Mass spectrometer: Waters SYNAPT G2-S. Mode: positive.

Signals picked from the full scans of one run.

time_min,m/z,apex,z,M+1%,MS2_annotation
2.66,387.125,4.8e3,-,-,
2.66,260.090,4.5e3,-,-,
2.66,467.159,3.4e3,-,-,
2.66,413.176,2.7e3,-,-,
2.74,316.151,2.9e4,-,-,
2.74,290.100,7.6e3,-,-,
2.74,109.065,3.6e3,-,-,
2.74,193.086,3.4e3,-,-,
2.74,419.094,2.8e3,-,-,
2.80,344.206,2.6e4,-,-,
2.80,148.076,1.2e4,-,-,
2.80,213.112,4.4e3,-,-,
2.80,239.126,2.5e3,-,-,
2.86,279.131,5.8e4,-,-,
2.86,257.149,4.3e4,-,-,
2.86,137.060,9.8e3,-,-,
2.86,130.050,8.3e3,-,-,
2.86,427.193,4.3e3,-,-,
2.86,359.130,4.2e3,-,-,
2.86,407.093,3.5e3,-,-,
2.86,316.211,3.1e3,-,-,
2.86,175.148,2.9e3,-,-,
2.94,207.100,8.4e3,-,-,
2.94,399.125,6.2e3,-,-,
2.94,197.080,4.6e3,-,-,
2.94,307.115,3.5e3,1,17,
2.94,265.105,3.5e3,-,-,
2.94,189.091,2.3e3,-,-,
3.00,239.089,1.2e4,-,-,
3.00,217.158,5.9e3,-,-,
3.00,209.079,4.7e3,-,-,
3.00,461.105,4.7e3,-,-,
3.00,453.208,4.6e3,-,-,
3.00,151.076,4.5e3,-,-,
3.00,381.115,4.4e3,-,-,
3.00,123.081,3.8e3,-,-,
3.00,467.150,2.5e3,-,-,
3.00,231.061,2.3e3,-,-,
3.08,304.211,1.3e5,-,-,
3.08,272.185,3.6e4,-,-,
3.08,365.120,1.1e4,-,-,
3.08,407.129,3.4e3,1,24,
3.08,469.168,2.6e3,-,-,
3.08,140.068,2.5e3,-,-,
3.14,284.185,1.0e5,-,-,
3.14,387.162,3.8e4,-,-,C16H28NaO9+
3.14,463.156,3.7e4,-,-,
3.14,291.131,2.5e4,-,-,
3.14,311.147,1.0e4,-,-,
3.14,269.149,8.9e3,-,-,
3.14,287.125,8.9e3,-,-,
3.14,191.070,8.8e3,-,-,
3.14,247.132,7.8e3,-,-,
3.14,120.081,6.6e3,-,-,
3.14,225.111,6.4e3,-,-,
3.14,235.058,6.3e3,-,-,
3.14,293.137,5.3e3,-,-,
3.14,427.156,3.6e3,-,-,
3.14,409.145,3.6e3,1,22,
3.14,192.102,3.5e3,-,-,
3.14,135.044,2.8e3,-,-,
3.14,247.094,2.5e3,-,-,
3.14,413.265,2.4e3,1,27,
3.14,449.177,2.3e3,-,-,
3.14,219.137,2.3e3,-,-,
3.22,483.146,1.4e4,-,-,
3.22,309.130,5.0e3,-,-,
3.22,130.066,4.2e3,-,-,
3.28,346.222,4.7e4,-,-,
3.28,385.146,2.6e4,1,17,
3.28,345.151,9.3e3,-,-,
3.28,473.199,6.8e3,-,-,
3.28,462.232,5.3e3,1,25,
3.28,287.146,3.6e3,-,-,
3.28,401.112,2.4e3,-,-,
3.34,332.243,1.2e4,-,-,
3.34,269.135,2.4e3,-,-,
3.42,221.078,2.3e4,-,-,
3.42,181.086,1.4e4,-,-,
3.42,237.043,1.2e4,-,-,
3.42,411.198,8.7e3,-,-,
3.42,135.081,8.5e3,-,-,
3.42,163.075,3.4e3,-,-,
3.47,302.195,1.0e4,-,-,
3.47,330.136,7.0e3,-,-,
3.47,130.050,6.5e3,-,-,
3.47,391.099,4.6e3,-,-,
3.47,209.115,3.7e3,1,12,
3.47,425.140,3.6e3,-,-,
3.47,129.066,3.4e3,-,-,
3.47,185.023,2.9e3,-,-,
3.47,147.077,2.7e3,-,-,
3.47,423.161,2.6e3,-,-,
3.55,267.121,1.6e4,-,-,
3.55,115.055,6.1e3,-,-,
3.55,231.136,3.0e3,-,-,
3.55,471.218,2.4e3,-,-,
3.61,483.146,4.6e4,1,20,
3.61,130.065,2.0e4,-,-,
3.61,307.115,6.5e3,-,-,
3.61,207.100,4.5e3,-,-,
3.61,469.176,3.5e3,-,-,
3.61,249.111,3.0e3,-,-,
3.61,231.100,2.5e3,-,-,
3.61,165.055,2.2e3,-,-,
3.69,481.130,9.8e3,-,-,
3.69,383.130,8.9e3,-,-,
3.69,473.198,3.8e3,-,-,
3.69,233.117,3.2e3,-,-,
3.69,193.121,2.6e3,-,-,
3.69,305.099,2.6e3,-,-,
3.75,131.049,4.7e4,-,-,
3.75,103.055,2.7e4,-,-,
3.75,118.066,3.7e3,-,-,
3.75,113.986,3.4e3,-,-,
3.75,199.181,2.5e3,-,-,
3.75,313.162,2.4e3,-,-,
3.81,425.141,2.6e3,-,-,
3.89,185.115,3.6e3,-,-,
3.94,274.201,1.6e4,-,-,
4.02,161.060,1.1e4,-,-,C10H9O2+
4.02,328.211,7.3e3,-,-,
4.02,333.130,5.7e3,-,-,
4.02,265.105,4.4e3,-,-,
4.02,133.065,3.3e3,-,-,
4.08,286.201,6.8e3,1,32,
4.08,211.094,6.5e3,-,-,
4.08,233.076,6.4e3,-,-,
4.08,409.147,3.5e3,-,-,
4.08,473.198,3.4e3,-,-,
4.08,397.145,2.4e3,-,-,
4.16,184.057,1.9e4,-,-,
4.16,303.195,5.6e3,-,-,
4.16,172.976,5.2e3,-,-,
4.16,285.185,4.6e3,-,-,
4.16,267.120,4.0e3,-,-,
4.16,392.136,4.0e3,-,-,
4.22,369.151,8.6e5,1,15,C16H26NaO8+
4.22,293.147,5.6e5,1,12,
4.22,271.165,1.6e5,-,-,C13H23N2O4+
4.22,731.277,9.2e4,-,-,
4.22,311.148,4.2e4,1,17,
4.22,715.310,3.8e4,-,-,
4.22,130.050,2.9e4,-,-,
4.22,385.119,1.9e4,1,21,
4.22,125.096,1.5e4,-,-,
4.22,147.077,1.5e4,-,-,
4.22,135.117,1.4e4,1,12,
4.22,193.120,1.3e4,-,-,
4.22,265.143,1.1e4,-,-,
4.22,107.086,1.1e4,-,-,
4.22,401.087,7.5e3,-,-,
4.22,737.293,6.1e3,-,-,
4.22,505.238,5.6e3,-,-,
4.22,385.146,4.3e3,-,-,
4.22,329.158,3.2e3,-,-,
4.22,409.182,3.0e3,-,-,
4.22,118.065,2.8e3,-,-,
4.22,231.138,2.5e3,-,-,
4.22,105.070,2.5e3,-,-,
4.22,354.227,2.4e3,-,-,
4.22,199.021,2.2e3,-,-,
4.28,429.172,1.6e5,1,16,C18H30NaO10+
4.28,223.072,1.2e4,-,-,
4.28,315.129,8.3e3,-,-,
4.28,451.154,5.9e3,-,-,
4.28,149.133,5.3e3,-,-,
4.28,195.138,3.5e3,-,-,
4.28,221.077,2.5e3,-,-,
4.28,469.203,2.3e3,-,-,
4.36,328.211,9.4e3,1,20,
4.36,449.141,4.9e3,-,-,
4.42,193.062,5.3e4,2,17,
4.42,391.133,2.4e4,-,-,
4.42,293.138,2.2e4,-,-,
4.42,431.123,9.6e3,-,-,
4.42,275.127,7.5e3,-,-,
4.42,269.135,6.3e3,-,-,
4.42,161.060,6.3e3,-,-,
4.50,303.132,4.6e3,-,-,
4.50,379.099,3.5e3,-,-,
4.56,330.227,6.4e4,-,-,
4.56,190.933,2.7e3,-,-,
4.56,411.162,2.5e3,-,-,
4.56,235.132,2.3e3,-,-,
4.64,268.910,2.5e3,-,-,
4.64,165.090,2.4e3,-,-,
4.69,369.151,5.3e4,1,16,
4.69,113.964,4.3e3,-,-,
4.69,391.133,4.2e3,-,-,
4.69,193.120,3.8e3,-,-,
4.69,431.124,3.0e3,-,-,
4.69,457.203,2.7e3,-,-,
4.69,349.089,2.6e3,-,-,
4.69,311.148,2.6e3,-,-,
4.69,195.912,2.2e3,1,15,
4.75,121.065,6.0e3,-,-,
4.83,286.201,1.0e6,1,14,
4.83,227.128,3.4e4,-,-,
4.83,249.110,3.7e3,-,-,
4.83,385.147,3.3e3,1,16,
4.83,203.107,3.2e3,-,-,
4.89,303.086,4.1e4,1,16,
4.89,267.120,1.7e4,1,14,
4.89,501.099,1.5e4,1,21,
4.89,450.176,9.5e3,-,-,C22H28NO9+
4.89,325.068,5.7e3,-,-,
4.89,180.102,5.4e3,-,-,
4.89,449.177,5.3e3,-,-,
4.89,333.131,3.5e3,-,-,
4.89,177.055,2.2e3,-,-,
5.10,288.217,9.3e4,1,14,
5.10,407.130,2.5e3,-,-,
5.16,328.212,3.3e3,-,-,
5.22,463.156,1.3e5,-,-,
5.22,485.139,5.1e3,-,-,
5.22,297.167,3.5e3,-,-,
5.22,229.123,2.6e3,-,-,
5.22,123.081,2.3e3,-,-,
5.30,497.140,1.3e4,-,-,
5.30,299.128,3.6e3,-,-,
5.30,217.083,3.0e3,-,-,
5.35,170.060,3.9e4,1,14,
5.35,286.201,1.6e4,1,18,
5.43,407.166,3.0e3,-,-,
5.49,371.166,3.9e4,-,-,
5.49,393.148,3.6e3,-,-,
5.49,295.152,3.1e3,-,-,
5.49,137.988,2.4e3,-,-,
5.57,310.201,9.2e4,-,-,
5.57,452.191,3.3e3,-,-,
5.57,251.126,2.2e3,-,-,
5.69,311.147,2.6e3,-,-,
5.69,298.201,2.5e3,-,-,
5.77,267.121,2.1e4,-,-,
5.77,341.120,7.0e3,-,-,
5.77,207.101,3.3e3,-,-,
5.77,286.201,2.2e3,-,-,
5.82,330.227,1.2e5,-,-,
5.82,331.227,8.3e4,-,-,
5.82,565.260,8.1e4,-,-,
5.82,288.216,4.6e4,1,16,
5.82,285.184,3.2e4,-,-,
5.82,349.236,1.5e4,-,-,
5.82,295.205,5.6e3,-,-,
5.82,365.192,4.3e3,-,-,
5.82,159.117,3.7e3,-,-,
5.82,143.086,2.5e3,-,-,
5.82,141.070,2.4e3,-,-,
5.82,128.062,2.4e3,-,-,
5.82,117.070,2.4e3,-,-,
5.82,561.229,2.3e3,-,-,
5.91,463.157,3.3e4,-,-,
5.91,151.076,1.1e4,-,-,
5.91,369.151,6.6e3,-,-,
5.91,247.133,5.8e3,-,-,
5.91,372.237,4.7e3,-,-,
5.91,527.187,4.3e3,-,-,
5.91,306.098,4.3e3,-,-,
5.91,385.145,2.4e3,-,-,
5.91,229.122,2.2e3,-,-,
5.96,308.185,3.1e5,-,-,
5.96,278.175,1.6e5,1,15,
5.96,454.206,5.7e4,-,-,
5.96,476.188,4.9e4,-,-,
5.96,253.143,2.9e4,-,-,
5.96,249.112,2.1e4,-,-,
5.96,435.198,1.7e4,-,-,
5.96,455.224,1.6e4,1,29,
5.96,275.125,6.4e3,-,-,
5.96,123.117,6.3e3,-,-,
5.96,343.135,5.6e3,-,-,
5.96,201.164,5.6e3,-,-,
5.96,334.198,5.5e3,-,-,
5.96,147.080,5.3e3,-,-,
5.96,165.091,4.1e3,-,-,
5.96,477.170,3.7e3,1,50,
5.96,315.225,2.3e3,-,-,
5.96,427.157,2.3e3,-,-,
5.96,411.198,2.2e3,-,-,
6.04,551.281,3.1e4,-,-,
6.04,255.211,1.5e4,-,-,
6.04,455.187,1.1e4,1,24,
6.04,292.190,6.2e3,-,-,
6.04,501.229,4.9e3,-,-,
6.04,345.205,2.7e3,-,-,
6.04,131.086,2.6e3,-,-,
6.10,565.260,1.6e5,1,25,C27H42NaO11+
6.10,464.191,1.3e5,1,23,
6.10,271.205,1.9e4,-,-,
6.10,347.221,1.9e4,-,-,
6.10,507.258,1.5e4,-,-,
6.10,486.172,1.0e4,-,-,
6.10,329.210,8.0e3,-,-,
6.10,217.158,4.7e3,-,-,
6.10,115.054,2.2e3,-,-,
6.16,457.203,7.9e4,-,-,
6.16,473.168,7.9e3,-,-,
6.16,223.169,5.4e3,-,-,
6.16,450.175,4.8e3,-,-,
6.16,351.141,3.4e3,-,-,
6.16,459.208,3.4e3,-,-,
6.16,472.156,3.1e3,-,-,
6.16,409.145,2.8e3,-,-,
6.16,205.158,2.8e3,-,-,
6.16,354.227,2.8e3,-,-,
6.16,291.119,2.8e3,-,-,
6.16,449.177,2.3e3,-,-,
6.24,310.201,2.0e6,1,16,
6.24,251.127,4.1e4,-,-,
6.24,411.161,2.6e4,1,19,
6.24,563.244,1.8e4,1,30,
6.24,549.266,1.6e4,1,26,
6.24,358.258,1.4e4,1,19,
6.24,365.120,1.4e4,-,-,
6.24,121.101,9.9e3,-,-,
6.24,217.032,7.7e3,-,-,
6.24,273.109,7.6e3,1,30,
6.24,332.184,7.3e3,-,-,
6.24,149.096,7.2e3,-,-,
6.24,235.131,6.3e3,-,-,
6.24,363.104,5.4e3,-,-,
6.24,281.172,4.3e3,-,-,
6.24,297.167,3.5e3,-,-,
6.24,195.138,3.2e3,-,-,
6.30,300.216,2.4e5,1,16,
6.30,367.135,3.0e4,-,-,
6.30,288.159,2.1e4,-,-,
6.30,505.239,1.8e4,-,-,
6.30,241.143,1.3e4,-,-,
6.30,253.194,1.2e4,-,-,
6.30,398.252,7.8e3,-,-,
6.30,199.021,5.8e3,-,-,
6.30,389.119,5.7e3,-,-,
6.30,461.177,5.3e3,-,-,
6.30,151.112,3.8e3,-,-,
6.30,133.101,3.5e3,-,-,
6.30,232.996,3.4e3,-,-,
6.30,477.171,3.2e3,-,-,
6.30,233.116,3.0e3,-,-,
6.30,123.117,2.8e3,-,-,
6.39,336.216,3.1e4,-,-,
6.39,354.100,1.8e4,-,-,
6.39,300.157,8.6e3,-,-,
6.39,201.054,7.9e3,-,-,
6.39,278.175,5.0e3,-,-,
6.39,477.193,3.6e3,-,-,
6.39,191.106,3.0e3,-,-,
6.39,314.138,2.4e3,-,-,
6.45,302.232,1.4e6,-,-,
6.45,287.200,7.5e4,-,-,C19H27O2+
6.45,503.223,4.6e4,-,-,
6.45,356.242,3.5e4,-,-,
6.45,413.177,1.7e4,1,14,
6.45,274.143,8.8e3,-,-,
6.45,296.125,7.8e3,-,-,
6.45,269.189,7.4e3,-,-,
6.45,353.156,5.8e3,-,-,
6.45,331.229,5.2e3,-,-,
6.45,265.141,4.3e3,-,-,
6.45,398.064,4.1e3,-,-,
6.45,229.158,2.8e3,-,-,
6.45,237.147,2.7e3,-,-,
6.45,349.198,2.7e3,-,-,
6.45,297.220,2.7e3,-,-,
6.45,145.102,2.4e3,-,-,
6.53,312.216,2.3e5,1,16,
6.53,302.174,3.8e4,-,-,
6.53,529.260,2.8e4,1,28,
6.53,478.205,2.2e4,-,-,
6.53,500.187,9.8e3,-,-,
6.53,439.192,9.0e3,1,22,
6.53,490.205,6.2e3,-,-,
6.53,535.250,4.1e3,1,29,
6.53,275.163,4.0e3,-,-,
6.53,277.215,3.9e3,-,-,
6.53,453.208,3.3e3,-,-,
6.53,545.229,3.0e3,-,-,
6.53,314.175,2.9e3,-,-,
6.53,293.174,2.9e3,-,-,
6.53,137.060,2.8e3,-,-,
6.59,314.232,6.0e5,1,16,
6.59,255.159,2.0e4,-,-,
6.59,589.297,1.3e4,-,-,
6.59,355.262,1.3e4,1,27,
6.59,465.172,5.6e3,-,-,
6.59,344.242,5.1e3,-,-,
6.59,279.158,3.5e3,-,-,
6.59,483.219,3.1e3,-,-,
6.59,277.141,2.8e3,-,-,
6.59,326.232,2.7e3,-,-,
6.59,413.265,2.3e3,1,24,
6.65,342.173,3.3e4,-,-,
6.65,437.213,5.4e3,-,-,
6.65,411.162,5.3e3,-,-,
6.65,316.192,5.1e3,-,-,
6.65,498.172,2.5e3,-,-,
6.65,437.177,2.3e3,1,27,
6.73,358.258,3.8e5,1,18,
6.73,391.135,9.8e3,-,-,
